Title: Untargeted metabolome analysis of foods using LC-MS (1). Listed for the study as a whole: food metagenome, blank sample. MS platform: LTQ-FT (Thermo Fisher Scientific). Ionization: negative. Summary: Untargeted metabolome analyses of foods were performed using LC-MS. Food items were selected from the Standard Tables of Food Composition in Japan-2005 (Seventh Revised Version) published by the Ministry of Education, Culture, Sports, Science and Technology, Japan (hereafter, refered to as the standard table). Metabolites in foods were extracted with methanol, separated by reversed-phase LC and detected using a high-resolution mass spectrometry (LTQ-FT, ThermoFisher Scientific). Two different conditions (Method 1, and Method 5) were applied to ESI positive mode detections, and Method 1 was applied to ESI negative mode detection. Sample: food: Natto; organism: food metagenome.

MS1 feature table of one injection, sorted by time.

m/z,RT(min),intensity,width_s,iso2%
626.283,45.29,6.5e4,32,-
790.400,45.32,3.0e5,15,10
763.352,45.32,1.7e5,17,-
992.479,45.32,9.8e4,14,-
724.462,45.32,9.6e4,14,-
1325.606,45.32,6.0e4,14,-
847.422,45.32,5.6e4,13,-
519.283,45.34,1.5e5,15,-
685.300,45.34,1.1e5,16,-
655.290,45.34,1.1e5,15,-
706.306,45.34,1.0e5,18,-
517.193,45.34,9.5e4,27,-
662.298,45.34,6.5e4,14,-
1089.513,45.37,2.9e5,20,18
538.361,45.37,2.7e5,15,-
909.511,45.37,1.9e5,38,-
620.294,45.37,9.1e4,15,-
528.341,45.37,8.7e4,13,-
608.309,45.37,7.5e4,13,-
526.362,45.37,6.4e4,13,-
752.421,45.37,5.9e4,12,-
626.341,45.37,5.8e4,17,35
512.346,45.40,2.0e5,15,-
453.309,45.40,9.3e4,15,-
691.368,45.40,8.0e4,13,-
731.332,45.43,1.9e5,20,-
556.336,45.43,1.0e5,20,20
672.223,45.43,9.9e4,31,-
781.487,45.43,8.9e4,10,-
390.240,45.45,2.6e5,14,-
427.293,45.45,8.9e4,20,-
493.231,45.45,7.8e4,19,-
441.309,45.48,8.6e4,35,-
613.849,45.48,6.4e4,12,-
747.504,45.51,2.0e5,12,10
774.441,45.51,1.3e5,14,-
811.364,45.51,1.1e5,12,-
826.469,45.54,9.9e4,12,-
568.336,45.54,7.1e4,16,-
993.421,45.54,6.6e4,14,-
440.219,45.54,6.3e4,15,-
754.814,45.54,5.6e4,14,-
647.377,45.57,1.6e5,14,-
1191.271,45.57,1.2e5,12,-
952.395,45.57,1.2e5,12,18
849.967,45.57,9.4e4,12,-
949.538,45.57,9.3e4,16,-
590.320,45.60,8.4e4,14,-
371.062,45.60,6.6e4,21,-
788.361,45.63,8.8e4,11,17
704.258,45.66,2.1e5,24,10
836.301,45.66,8.2e4,12,-
911.502,45.69,1.5e5,17,13
700.389,45.69,9.7e4,12,-
613.822,45.71,9.3e4,13,-
539.288,45.71,7.7e4,15,-
724.389,45.71,7.6e4,15,-
768.824,45.71,7.0e4,30,-
679.300,45.74,2.6e5,15,-
665.283,45.74,2.0e5,17,8
562.271,45.74,6.7e4,13,-
1290.601,45.77,1.3e5,13,-
690.550,45.77,9.7e4,13,-
1268.269,45.77,8.4e4,10,-
789.197,45.77,7.3e4,13,-
579.209,45.77,6.6e4,17,-
424.955,45.80,5.7e4,25,-
513.198,45.82,1.4e5,17,-
405.119,45.82,7.1e4,13,-
1302.588,45.82,6.0e4,19,31
768.323,45.85,1.2e5,23,-
613.851,45.85,8.6e4,7,-
740.327,45.85,8.1e4,14,-
690.579,45.85,7.9e4,12,-
789.232,45.85,6.3e4,12,-
637.321,45.88,1.9e5,18,-
872.351,45.88,1.4e5,18,-
891.360,45.88,8.1e4,13,-
1107.413,45.88,6.7e4,15,-
491.252,45.91,1.6e5,15,-
473.277,45.91,1.1e5,15,-
1483.654,45.91,6.4e4,16,-
1065.403,45.94,2.7e5,12,-
1281.457,45.94,9.6e4,13,-
1111.260,45.94,8.5e4,12,-
553.268,45.94,8.5e4,15,-
905.385,45.94,8.0e4,12,-
677.028,45.94,6.5e4,1272,-
1081.247,45.94,6.4e4,10,-
1273.529,45.94,6.2e4,13,-
821.269,45.98,2.4e5,13,11
721.189,45.98,2.0e5,32,-
504.283,46.01,6.8e4,15,-
936.390,46.01,5.8e4,12,-
584.367,46.05,2.3e5,14,-
519.215,46.05,6.7e4,289,-
792.453,46.05,6.7e4,12,-
516.976,46.05,5.8e4,341,-
631.241,46.07,1.5e5,17,-
908.384,46.07,1.4e5,14,22
